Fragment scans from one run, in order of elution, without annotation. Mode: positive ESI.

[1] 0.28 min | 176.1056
82.054|48  83.061|4  86.025|5  87.045|8  88.023|19  93.046|5  94.054|19  95.056|5  95.062|22  108.070|18  120.057|4  134.071|55  135.079|100  136.084|5  150.057|29  153.091|7  161.084|7  176.106|80

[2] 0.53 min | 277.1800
85.030|4  87.045|58  88.113|4  116.966|11  139.984|6  149.025|4  158.083|4  172.097|100  173.100|10  182.979|6  186.994|6  194.032|4  205.005|6  212.044|7  230.985|6  236.955|4  238.024|7  256.035|6

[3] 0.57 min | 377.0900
102.986|4  163.039|81  164.044|4  177.055|6  181.052|6  185.021|32  197.045|23  215.053|100  222.044|31  231.014|7  240.036|5  240.058|22  321.224|4  359.080|19

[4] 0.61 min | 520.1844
120.081|100  121.085|6  163.039|26  166.086|79  167.091|4

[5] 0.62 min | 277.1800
87.045|54  116.968|3  149.026|6  158.083|4  163.041|3  172.076|4  172.097|100  173.100|11

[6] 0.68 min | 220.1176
85.066|8  90.057|100  90.978|10  95.050|5  98.025|7  103.077|8  116.036|22  119.051|6  124.078|14  142.088|9  156.104|6  163.041|21  166.088|6  174.115|8  176.073|6  184.100|28  202.111|46  203.114|7

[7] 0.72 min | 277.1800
87.045|60  88.049|4  149.023|6  158.084|4  158.999|4  163.041|4  172.097|100  173.083|3  173.103|11

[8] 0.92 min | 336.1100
85.029|24  86.046|24  146.821|26  163.040|100  164.098|29

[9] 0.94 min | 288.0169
90.978|17  113.965|10  150.992|14  158.976|34  161.013|8  163.041|25  176.986|12  181.990|88  182.976|8  200.003|23  200.985|100  224.003|20  237.911|8  242.015|33  249.032|25  265.003|32  267.039|38  285.052|10

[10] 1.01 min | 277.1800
87.045|56  88.077|2  128.072|7  149.023|9  158.083|5  163.039|16  172.097|100  173.083|5  173.101|11  215.041|2

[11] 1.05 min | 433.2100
83.050|8  111.046|11  127.077|6  129.056|5  155.070|100  156.076|11  163.041|5  173.083|22  217.107|17  237.114|2  389.186|6  433.207|42

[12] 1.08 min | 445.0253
104.131|2  129.839|2  135.045|4  145.030|5  163.039|100  164.044|12  266.980|4  284.987|24  353.017|3  399.028|10

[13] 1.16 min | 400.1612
90.978|3  145.029|9  149.162|3  163.039|100  164.045|14  176.073|4  177.055|34  225.015|5  226.020|6  242.131|3  363.860|3

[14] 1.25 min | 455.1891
101.912|1  105.867|1  112.952|1  115.062|1  163.039|10  164.044|1  237.008|3  255.022|2  294.100|2  330.991|1  344.910|1  446.442|1  455.189|100

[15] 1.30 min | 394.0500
92.095|2  105.100|3  150.028|4  163.041|38  164.043|3  185.024|16  223.021|3  230.990|6  231.011|100  232.018|16  233.019|4

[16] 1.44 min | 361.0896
85.029|9  119.050|7  123.045|11  130.160|4  147.044|100  148.049|9  151.053|4  165.056|10  166.089|28  169.028|60  170.030|5  197.045|21  200.095|27  215.034|10  215.056|72

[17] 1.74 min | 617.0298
132.982|7  135.045|7  145.030|11  150.993|13  158.999|9  163.039|100  177.010|24  208.999|7  219.000|8  220.999|13  237.007|49  255.021|23  264.992|39  273.031|19  283.002|14  454.997|81  462.114|7  557.186|8

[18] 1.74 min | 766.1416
85.978|4  163.041|30  177.057|5  185.042|100  203.055|9  229.859|4  231.015|20  231.047|59  232.053|5  249.104|5  294.031|6  380.101|29  396.091|90  397.102|19  479.906|5

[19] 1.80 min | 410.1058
95.087|5  117.047|5  145.030|20  163.041|10  164.044|5  177.055|43  185.030|6  185.045|35  203.052|100  229.124|26  231.103|22  234.994|5  248.053|92  249.059|17  266.984|16

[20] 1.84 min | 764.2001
163.040|4  166.052|23  177.057|25  185.042|87  194.048|24  203.056|17  212.059|17  231.014|11  231.047|53  294.032|4  312.042|4  379.094|5  380.094|34  396.090|100  397.101|13  409.188|6  410.112|14  411.205|6

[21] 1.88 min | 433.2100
83.050|12  111.046|14  129.056|7  149.098|6  155.070|100  156.074|12  173.081|20  177.091|9  179.073|5  191.107|8  193.086|13  208.063|6  209.153|10  217.110|15  219.105|14  237.112|29  389.182|9  433.207|35

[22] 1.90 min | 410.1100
101.061|1  177.056|2  178.004|1  185.042|10  203.053|31  204.059|1  229.124|5  230.125|1  231.099|6  231.138|2  248.030|2  248.053|36  249.060|4  249.113|3  266.987|3  370.328|1  410.114|100

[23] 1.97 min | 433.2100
83.050|13  85.030|6  111.046|15  149.098|10  155.070|100  156.074|12  173.081|18  177.094|12  179.070|7  191.110|9  193.089|19  208.064|18  209.154|14  217.111|15  219.101|20  237.112|39  389.188|8  433.207|36

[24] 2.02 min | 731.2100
150.055|10  166.050|13  178.050|100  179.053|8  194.045|15  196.060|32  197.067|3  212.055|6

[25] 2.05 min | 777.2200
110.060|4  123.044|4  137.047|4  153.054|5  166.050|85  167.053|7  178.050|11  181.037|13  194.045|100  195.048|12  196.060|65  197.064|7  208.061|5  212.055|41  213.059|4  224.055|97  225.059|13  242.066|27

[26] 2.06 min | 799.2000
166.051|5  185.042|73  186.046|6  191.056|13  203.053|17  209.985|5  231.047|43  232.050|4  266.987|4  296.067|3  396.091|13  411.208|3  426.019|3  426.100|100  427.025|3  427.113|17  494.033|3  495.091|3

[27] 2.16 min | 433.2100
83.050|9  89.061|5  111.044|16  155.070|100  156.076|9  173.081|20  193.089|6  208.064|8  209.120|5  217.107|16  219.102|9  224.059|6  225.062|5  237.116|15  265.992|7  284.003|5  389.182|8  433.207|38

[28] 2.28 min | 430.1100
86.062|23  137.023|6  196.063|12  216.126|5  224.055|37  299.055|34  300.064|5  311.054|5  314.065|100  315.070|23  327.050|10  329.065|28  330.068|6  353.072|4  368.077|26  369.079|6  413.095|5  430.115|7

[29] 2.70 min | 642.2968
81.071|2  119.087|2  147.045|2  207.138|14  261.148|13  289.144|21  290.151|5  307.154|18  308.162|4  325.164|11  326.172|4  335.149|14  353.161|9  427.196|100  428.200|29  429.208|3  445.207|20  446.218|6

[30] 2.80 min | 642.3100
85.030|3  207.141|15  261.150|5  289.143|18  290.151|3  299.058|3  307.155|18  308.162|4  325.169|10  335.155|12  353.164|9  396.084|3  399.206|3  427.196|100  428.199|24  445.217|13  446.215|4  450.122|3

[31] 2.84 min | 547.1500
295.060|51  307.060|41  325.070|64  337.070|82  349.070|75  367.080|41  379.081|100  391.081|78  393.097|37  397.092|32  409.092|75  427.111|34  439.101|31  483.133|31  493.113|43  495.128|42  511.126|50  529.134|35

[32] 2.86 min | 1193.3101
321.042|4  333.037|9  349.031|8  351.048|9  381.057|11  413.093|4  414.095|4  435.069|15  436.077|3  453.079|41  454.083|10  471.096|6  599.137|30  600.140|10  601.164|6  617.050|3  617.147|100  618.150|33

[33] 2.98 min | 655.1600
91.056|4  119.051|12  147.046|15  175.039|60  176.045|6  207.065|100  208.068|13  287.060|3  299.055|10  311.055|10  329.066|11  353.066|7  395.084|4  403.042|4  413.025|3  413.095|3  431.106|5  449.116|4

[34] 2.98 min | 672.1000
354.996|21  370.991|20  373.001|15  382.984|100  383.992|17  386.987|20  401.003|27  413.002|30  414.010|32  419.007|61  428.996|10  439.010|52  457.021|35  458.034|10  460.014|15  467.006|35  485.017|57  503.025|38

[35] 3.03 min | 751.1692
85.030|9  287.055|23  299.055|100  300.058|21  323.058|7  327.056|7  329.065|15  339.092|8  353.072|8  367.081|13  395.077|35  413.086|74  414.091|19  431.098|12  587.104|32  588.109|13  605.113|45  606.125|13

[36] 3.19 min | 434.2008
97.103|9  111.046|12  125.098|20  155.070|100  156.074|18  173.081|20  199.039|26  217.110|12  283.101|9  315.129|11  321.132|13  333.133|41  345.139|14  349.128|23  351.150|10  379.088|11  380.093|12  381.155|33

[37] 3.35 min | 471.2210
81.035|3  85.030|17  87.009|4  97.029|13  99.045|4  105.020|14  105.035|4  109.030|7  123.118|1  127.039|25  128.044|1  145.050|13  159.029|7  231.054|6  249.063|1  265.099|2  309.171|3  471.220|100

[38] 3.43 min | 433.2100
83.051|6  97.103|6  111.046|16  125.098|8  135.046|9  151.041|20  155.073|100  156.076|10  169.052|11  173.084|24  189.115|9  199.042|10  217.111|15  349.129|10  367.139|8  389.189|8  399.165|7  433.207|36

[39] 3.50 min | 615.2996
81.071|3  85.030|4  93.071|3  127.040|4  185.044|3  333.041|4  339.054|4  363.049|3  381.065|11  435.074|4  453.080|22  471.219|22  472.228|6  551.290|4  569.293|69  570.298|24  599.149|3  615.297|100

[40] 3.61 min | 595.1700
85.029|35  287.055|26  299.055|80  300.064|17  325.070|15  329.066|24  339.092|17  353.065|16  367.081|36  368.085|11  369.060|12  395.076|71  396.080|17  413.086|100  414.090|26  431.097|66  432.101|19  449.108|24

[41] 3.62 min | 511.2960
79.055|3  81.071|12  84.081|100  85.030|4  85.085|5  91.055|5  98.098|11  105.071|4  107.086|3  112.114|13  119.087|4  159.119|5  275.203|5  349.242|11  367.090|3  372.984|3  373.124|3  481.977|3

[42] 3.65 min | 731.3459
85.030|1  190.009|1  203.055|1  365.110|2  421.137|1  457.208|3  471.227|3  472.234|1  569.294|15  570.309|4  619.266|2  633.275|3  731.345|100

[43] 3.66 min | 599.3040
85.029|1  203.056|1  259.082|1  299.059|2  339.182|1  351.051|1  353.161|1  363.219|2  437.259|2  438.261|1  453.081|1  485.207|1  501.230|6  502.243|2  515.209|12  516.214|4  517.226|1  599.303|100

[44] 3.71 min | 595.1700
85.029|44  287.055|30  299.055|100  300.058|19  323.055|14  325.071|17  327.049|12  329.066|30  339.092|23  353.065|17  367.081|40  395.076|73  396.080|20  413.087|98  414.090|25  431.097|70  432.100|17  449.107|22

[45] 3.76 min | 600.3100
93.071|9  97.066|9  107.087|9  131.087|9  133.103|9  145.103|9  149.098|15  149.134|10  159.119|19  177.130|22  239.183|9  257.194|19  269.179|11  275.201|35  287.145|9  349.237|100  350.240|23  385.214|18

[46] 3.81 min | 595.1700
85.029|32  287.055|22  299.055|83  300.064|13  311.059|11  325.076|16  329.067|23  339.093|20  353.065|16  367.081|33  369.066|9  395.076|80  396.081|25  413.086|100  414.090|25  431.097|62  432.099|18  449.107|18

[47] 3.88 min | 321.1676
81.035|1  81.071|2  87.046|2  93.071|1  111.046|1  121.104|1  123.118|2  133.102|1  155.073|1  175.115|1  193.123|12  194.128|1  202.110|4  217.110|5  225.149|9  226.154|2  321.167|100

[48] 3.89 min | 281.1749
79.055|100  81.070|71  83.050|39  91.055|61  93.070|99  95.050|38  95.086|48  105.070|62  107.086|40  119.086|45  129.072|27  133.103|22  147.117|63  161.135|23  171.119|55  189.130|22  207.141|28  281.179|82

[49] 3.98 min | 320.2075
81.071|100  87.045|78  95.087|47  113.061|80  123.119|63  143.096|65  202.109|67  266.150|53  291.680|55

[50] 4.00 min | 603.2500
119.087|3  211.049|3  259.082|3  350.243|3  387.168|3  405.232|11  430.068|3  457.205|17  466.981|3  471.225|4  488.670|3  536.848|3  549.274|5  551.295|3  567.278|99  568.282|25  569.292|46  603.254|100

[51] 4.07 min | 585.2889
84.019|7  85.030|6  156.041|7  184.036|25  184.076|29  185.044|17  201.037|32  203.056|16  223.133|7  259.083|21  331.106|16  431.188|32  432.198|6  457.205|63  458.211|5  499.215|96  500.220|34  585.287|100

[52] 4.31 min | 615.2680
131.002|22  149.012|25  158.997|23  173.015|12  177.007|24  199.031|23  275.048|25  293.054|73  311.071|15  315.162|31  316.172|12  333.173|100  334.178|20  351.184|71  352.193|14  393.202|14  569.262|82  570.265|35

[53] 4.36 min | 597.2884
188.894|4  193.248|4  259.082|6  331.103|5  336.914|4  453.216|18  477.158|6  483.224|5  551.283|100  552.287|36  553.296|10  593.899|5  597.288|100

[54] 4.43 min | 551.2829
184.073|6  185.044|1  203.056|1  259.078|1  315.198|1  331.106|1  389.229|4  390.241|1  483.230|1  551.282|100

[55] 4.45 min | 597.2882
185.044|3  201.040|4  203.055|5  259.082|4  331.100|9  345.117|2  389.236|5  453.208|15  454.213|6  482.223|6  483.220|3  551.282|100  552.286|37  553.295|15  554.312|4  597.288|68

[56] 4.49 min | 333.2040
81.071|1  87.045|3  95.087|1  97.066|1  123.118|1  262.141|8  289.181|1  290.173|38  291.181|6  315.200|1  333.203|100

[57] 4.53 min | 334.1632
81.071|4  123.118|2  262.141|20  263.148|2  290.143|6  290.173|100  291.176|21  334.168|7

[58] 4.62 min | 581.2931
111.117|3  537.144|4  563.161|3  581.293|100

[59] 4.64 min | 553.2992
149.905|2  441.053|3  444.178|3  550.851|2  553.298|100

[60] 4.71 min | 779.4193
81.071|4  113.018|3  121.056|3  178.905|3  183.082|3  184.074|21  192.234|3  313.790|3  462.326|4  469.213|16  470.220|6  551.289|16  674.919|3  779.418|100

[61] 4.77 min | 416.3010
105.071|7  111.081|6  119.087|12  265.844|7  291.088|100  292.096|10

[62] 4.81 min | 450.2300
81.071|5  83.050|4  93.071|4  111.046|14  133.066|6  133.103|4  155.070|100  156.038|10  156.076|14  163.114|4  173.081|23  217.110|16  228.061|4  358.170|15  358.672|10  389.188|10  433.207|78  434.210|22

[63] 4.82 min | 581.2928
349.244|6  535.209|4  535.288|100  536.291|40  537.299|10

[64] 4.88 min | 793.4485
135.081|4  379.245|15  380.249|3  437.136|4  437.193|100  438.197|28  439.200|3

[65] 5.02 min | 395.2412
81.071|8  105.072|8  107.087|7  119.087|10  123.118|4  133.065|15  209.115|17  221.115|100  222.118|17  277.146|12  315.198|11  347.220|43  348.223|15  361.203|7  363.219|4  377.236|4  379.315|14  395.241|40

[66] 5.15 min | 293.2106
79.055|27  81.070|51  93.070|30  95.050|97  95.086|33  97.102|29  107.086|44  119.086|26  121.101|26  133.101|26  145.101|26  149.096|46  163.112|45  177.127|37  223.133|46  275.200|100  276.204|26  277.216|33

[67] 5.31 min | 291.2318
79.055|59  81.070|76  91.055|30  93.070|100  95.086|49  105.070|39  107.086|71  109.102|30  119.086|34  121.101|76  131.086|19  133.101|46  135.117|83  147.117|34  149.132|49  161.133|22  172.097|20  275.200|48

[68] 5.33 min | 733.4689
137.059|6  184.073|5  189.092|3  191.107|5  204.112|20  247.134|3  301.177|11  341.208|5  407.263|3  409.234|4  423.260|5  477.297|4  491.315|7  521.324|12  522.328|4  537.319|8  703.467|3  733.466|100

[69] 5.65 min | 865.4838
79.056|4  81.071|6  85.030|4  86.098|5  91.041|4  95.087|5  184.073|25  269.179|5  313.279|4  333.203|8  335.264|4  507.405|7  519.293|23  520.295|7  551.282|14  829.507|100  830.509|42  831.513|10

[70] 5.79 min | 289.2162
85.065|100  93.070|28  95.086|23  99.081|19  107.086|20  119.086|40  121.102|18  125.096|25  131.086|17  133.101|22  135.117|20  151.112|52  157.101|30  159.117|22  173.133|53  183.117|35  197.132|17  239.179|19

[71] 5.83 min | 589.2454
85.077|8  442.219|1  443.221|1  457.255|1  470.211|2  471.217|4  472.223|3  473.233|3  483.221|1  485.234|13  486.238|6  487.253|2  501.226|2  513.227|1  529.223|18  530.228|11  531.236|7  589.244|100

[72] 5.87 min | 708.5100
327.077|10  383.140|34  384.145|8  439.145|2  439.203|58  440.206|21  495.266|100  496.269|40  497.273|4  551.328|46  552.332|21  595.476|3  607.391|48  608.394|26  609.398|4  663.453|39  664.457|22  665.461|4

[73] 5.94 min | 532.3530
81.071|3  95.087|4  109.102|4  121.103|3  143.016|10  197.036|7  261.221|4  291.078|33  292.082|7  347.140|55  348.144|13  403.129|3  403.203|100  404.206|30  459.265|54  460.269|20  515.328|42  516.331|21

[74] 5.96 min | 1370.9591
327.077|4  383.140|17  384.143|3  439.203|47  440.206|12  495.265|100  496.269|29  551.328|52  552.331|18  607.391|47  608.394|18  663.453|72  664.456|30  665.459|3  708.510|7  709.515|3

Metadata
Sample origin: Zea mays
Acquired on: Q-Exactive
Health: healthy
Method: Q-Exactive LC-MS/MS
Dataset: 3D-Maize I
Keywords: Maize, Metabolomics, LC-MS/MS
